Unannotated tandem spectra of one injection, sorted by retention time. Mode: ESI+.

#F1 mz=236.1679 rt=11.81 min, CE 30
104.0707 1000; 219.0479 548; 236.1679 466; 171.1198 199; 133.1042 139
141.0005 108; 135.0840 72; 105.0732 32

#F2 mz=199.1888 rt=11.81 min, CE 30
199.1889 1000; 80.9480 34; 74.0965 18; 82.9450 14; 100.0755 7

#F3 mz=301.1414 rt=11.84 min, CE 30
301.1418 1000; 217.8602 8

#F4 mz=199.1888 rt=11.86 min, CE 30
199.1888 1000; 80.9480 30; 74.0965 14; 82.9449 14; 83.0855 6

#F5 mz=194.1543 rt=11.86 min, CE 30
194.1541 1000; 104.0707 24; 98.0606 15; 135.0439 14; 129.0730 11

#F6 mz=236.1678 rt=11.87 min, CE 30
104.0708 1000; 236.1682 444; 219.0481 379; 171.1201 174; 141.0000 124
133.1051 112; 135.0839 95

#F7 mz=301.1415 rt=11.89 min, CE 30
301.1418 1000; 216.9507 9

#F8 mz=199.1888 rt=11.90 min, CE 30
199.1888 1000; 80.9479 31; 74.0964 16; 82.9450 14; 100.0757 7

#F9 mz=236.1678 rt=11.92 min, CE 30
104.0707 1000; 236.1678 453; 219.0479 410; 171.1201 158; 133.1044 120
140.9998 101; 135.0838 74

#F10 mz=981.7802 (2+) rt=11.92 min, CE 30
299.0619 1000; 355.0703 908; 239.0950 876; 91.0575 560; 225.0428 508
359.0293 486; 167.0556 441; 429.0900 334; 285.0096 297; 73.0470 288
356.0711 286; 300.0626 284; 223.0636 274; 357.0703 194; 240.0962 180
221.0845 170; 371.1008 167; 301.0595 166; 430.0883 158; 360.0299 141
149.0449 136; 226.0441 128

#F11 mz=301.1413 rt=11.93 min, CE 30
301.1420 1000; 220.2636 6

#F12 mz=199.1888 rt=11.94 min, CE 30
199.1889 1000; 80.9479 27; 82.9450 15; 74.0966 14; 100.0758 7

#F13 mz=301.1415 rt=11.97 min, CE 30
301.1420 1000; 220.2689 6

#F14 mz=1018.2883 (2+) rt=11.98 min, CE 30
299.0618 1000; 239.0952 800; 355.0703 717; 225.0430 608; 91.0575 598
167.0556 497; 359.0286 438; 73.0469 414; 285.0100 365; 429.0889 260
223.0638 209; 300.0627 206; 356.0713 185; 149.0452 142; 221.0847 136
240.0958 124; 360.0290 106; 371.1020 100; 226.0432 90; 430.0895 86
295.1040 85; 344.9768 76

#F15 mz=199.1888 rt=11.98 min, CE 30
199.1889 1000; 80.9480 31; 74.0964 18; 82.9451 14; 100.0758 7

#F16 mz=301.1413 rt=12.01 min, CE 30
301.1418 1000; 217.9874 7

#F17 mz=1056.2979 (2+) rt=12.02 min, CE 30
299.0618 1000; 239.0950 868; 355.0702 838; 91.0575 620; 225.0427 608
167.0555 535; 359.0285 502; 73.0469 378; 356.0707 350; 285.0096 324
300.0623 319; 429.0889 300; 223.0636 224; 357.0683 215; 240.0957 208
301.0596 201; 360.0292 193; 430.0898 152; 221.0845 147; 361.0267 135
149.0449 135; 371.1007 127

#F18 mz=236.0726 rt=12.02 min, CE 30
104.0707 1000; 219.0478 565; 171.1199 213; 236.0719 177; 141.0007 159
214.0924 131; 133.1044 124; 135.0837 89

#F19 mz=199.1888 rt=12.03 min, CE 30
199.1888 1000; 80.9479 29; 74.0964 13; 82.9450 13; 100.0759 7

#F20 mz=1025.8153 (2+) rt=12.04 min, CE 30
239.0951 1000; 225.0430 576; 299.0620 548; 167.0556 533; 91.0575 383
355.0702 342; 359.0288 227; 240.0959 207; 295.1033 189; 73.0469 186
285.0096 148; 300.0627 144; 221.0844 144; 429.0890 132; 369.1224 127
356.0709 125; 226.0438 114; 149.0449 105; 241.0927 84; 360.0291 83
301.0596 68; 357.0685 65

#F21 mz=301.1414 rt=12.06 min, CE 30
301.1421 1000

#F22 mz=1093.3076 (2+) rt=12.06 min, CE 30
299.0616 1000; 355.0700 920; 239.0950 878; 225.0427 568; 91.0574 561
167.0555 486; 359.0282 432; 429.0887 377; 356.0706 365; 73.0469 348
285.0096 304; 300.0623 302; 223.0634 243; 357.0680 217; 240.0958 207
430.0895 179; 301.0596 177; 221.0845 174; 360.0291 172; 371.1007 172
295.1032 137; 149.0449 134

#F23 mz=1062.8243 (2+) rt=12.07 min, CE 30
239.0951 1000; 225.0430 566; 299.0617 562; 167.0555 511; 91.0575 372
355.0701 349; 359.0286 240; 73.0469 205; 240.0958 192; 295.1033 184
221.0845 154; 300.0626 140; 149.0450 136; 285.0096 135; 429.0888 130
356.0709 114; 369.1222 112; 226.0435 97; 241.0926 81; 360.0294 80
301.0594 65; 371.1013 62

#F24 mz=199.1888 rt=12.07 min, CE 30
199.1889 1000; 80.9480 27; 74.0965 16; 82.9451 14

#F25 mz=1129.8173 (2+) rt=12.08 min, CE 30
299.0616 1000; 355.0700 853; 239.0949 852; 225.0427 604; 91.0574 539
359.0284 537; 167.0554 508; 285.0095 367; 73.0469 341; 429.0888 286
356.0706 278; 300.0623 246; 223.0634 203; 221.0844 180; 240.0956 167
360.0289 159; 149.0448 157; 371.1009 119; 357.0681 117; 430.0893 113
301.0597 105; 295.1033 101

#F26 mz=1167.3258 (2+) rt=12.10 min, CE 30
299.0615 1000; 239.0948 954; 355.0698 837; 225.0426 629; 91.0574 625
167.0553 570; 359.0281 496; 285.0093 371; 73.0468 368; 356.0705 329
300.0621 303; 429.0885 293; 240.0954 218; 223.0633 201; 357.0679 188
360.0287 177; 301.0594 165; 221.0843 151; 430.0892 146; 371.1006 136
149.0448 130; 226.0430 126

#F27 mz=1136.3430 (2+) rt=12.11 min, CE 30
239.0951 1000; 299.0619 571; 225.0431 531; 167.0556 459; 355.0703 398
91.0575 312; 295.1034 253; 359.0287 235; 221.0846 219; 73.0469 182
429.0891 172; 369.1222 166; 240.0959 144; 149.0450 135; 285.0097 132
300.0626 106; 356.0710 103; 371.1010 82; 226.0434 76; 313.1137 67
430.0895 55; 360.0295 54

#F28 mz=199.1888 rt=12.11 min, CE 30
199.1888 1000; 80.9480 23; 74.0965 14; 82.9450 9; 100.0756 8

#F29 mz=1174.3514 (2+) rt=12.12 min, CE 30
239.0950 1000; 225.0429 560; 299.0617 525; 167.0555 504; 91.0574 364
355.0700 323; 240.0958 229; 295.1032 224; 73.0469 212; 359.0285 204
300.0624 165; 221.0846 156; 369.1221 134; 429.0889 129; 356.0707 129
285.0095 129; 149.0449 116; 226.0435 109; 241.0923 105; 301.0596 84
357.0681 69; 371.1017 68

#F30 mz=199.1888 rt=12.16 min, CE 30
199.1888 1000; 80.9481 24; 74.0965 18; 82.9450 10; 100.0758 7

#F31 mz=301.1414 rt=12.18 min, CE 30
301.1423 1000; 217.9888 7

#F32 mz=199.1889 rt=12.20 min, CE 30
199.1889 1000; 80.9481 21; 82.9450 13; 74.0966 13; 100.0756 9

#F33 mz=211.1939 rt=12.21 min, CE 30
88.1122 1000

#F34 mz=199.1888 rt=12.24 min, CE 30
199.1889 1000; 80.9482 24; 74.0964 13; 82.9450 12

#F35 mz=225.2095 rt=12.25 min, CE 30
102.1279 1000; 88.1123 192

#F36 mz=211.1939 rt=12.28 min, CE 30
88.1122 1000

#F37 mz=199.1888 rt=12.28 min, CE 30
199.1889 1000; 80.9480 29; 82.9450 14; 74.0966 13; 100.0755 7

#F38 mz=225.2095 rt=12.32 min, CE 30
102.1279 1000; 88.1123 184

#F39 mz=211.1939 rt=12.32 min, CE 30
88.1122 1000

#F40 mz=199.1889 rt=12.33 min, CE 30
199.1889 1000; 80.9479 24; 82.9449 13; 74.0965 12; 100.0756 9
83.0858 7

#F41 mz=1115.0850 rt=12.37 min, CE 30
88.1122 1000

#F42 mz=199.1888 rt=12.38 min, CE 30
199.1889 1000; 80.9479 18; 74.0968 14; 82.9449 10; 83.0858 9

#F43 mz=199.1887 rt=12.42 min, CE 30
199.1888 1000; 80.9479 30; 82.9450 14; 74.0965 13; 100.0759 6

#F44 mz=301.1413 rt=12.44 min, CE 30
301.1421 1000; 217.9654 6

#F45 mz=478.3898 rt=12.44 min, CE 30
88.1122 1000

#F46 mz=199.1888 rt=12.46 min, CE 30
199.1888 1000; 80.9480 43; 82.9449 26; 74.0965 18

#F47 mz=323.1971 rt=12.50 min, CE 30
80.9478 1000; 219.1783 675; 194.6252 469; 102.6149 449; 90.6915 436
82.5963 426; 101.4882 410

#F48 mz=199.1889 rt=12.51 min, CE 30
199.1889 1000; 80.9480 41; 82.9450 19; 74.0965 16; 100.0760 7

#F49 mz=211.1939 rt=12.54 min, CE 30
88.1122 1000

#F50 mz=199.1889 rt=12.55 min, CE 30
199.1889 1000; 80.9480 43; 82.9450 20; 74.0966 14

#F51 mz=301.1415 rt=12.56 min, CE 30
301.1422 1000; 217.9827 5

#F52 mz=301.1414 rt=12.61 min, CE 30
301.1420 1000

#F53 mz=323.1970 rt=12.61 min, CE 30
80.9478 1000; 219.1786 441; 157.9728 280; 274.8066 270

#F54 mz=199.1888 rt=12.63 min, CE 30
199.1889 1000; 80.9479 40; 82.9451 24; 74.0966 15; 100.0757 7

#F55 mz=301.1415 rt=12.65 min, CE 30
301.1419 1000

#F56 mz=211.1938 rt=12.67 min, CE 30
88.1122 1000

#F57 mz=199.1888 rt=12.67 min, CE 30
199.1889 1000; 80.9480 56; 82.9450 27; 74.0966 14; 100.0760 7

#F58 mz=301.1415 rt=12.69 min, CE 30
301.1418 1000; 220.2540 7

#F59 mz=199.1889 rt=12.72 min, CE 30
199.1889 1000; 74.0966 14; 100.0760 7

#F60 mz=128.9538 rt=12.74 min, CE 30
128.9537 1000; 111.0919 41; 87.0552 12

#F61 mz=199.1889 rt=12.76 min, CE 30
199.1889 1000; 74.0965 10; 100.0758 9

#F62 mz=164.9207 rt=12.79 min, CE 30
164.9196 1000; 148.0872 95; 107.0596 72; 124.0863 57; 83.0600 25

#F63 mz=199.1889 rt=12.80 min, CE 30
199.1889 1000; 74.0964 13; 100.0758 8

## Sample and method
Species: Arabidopsis thaliana
Mass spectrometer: Thermo Q Exactive HF hybrid Orbitrap
Method: lipidomics, CSH C18, positive mode
Material: plant tissue
Dataset: Arabidopsis Nit1 knockout metabolomics
Repository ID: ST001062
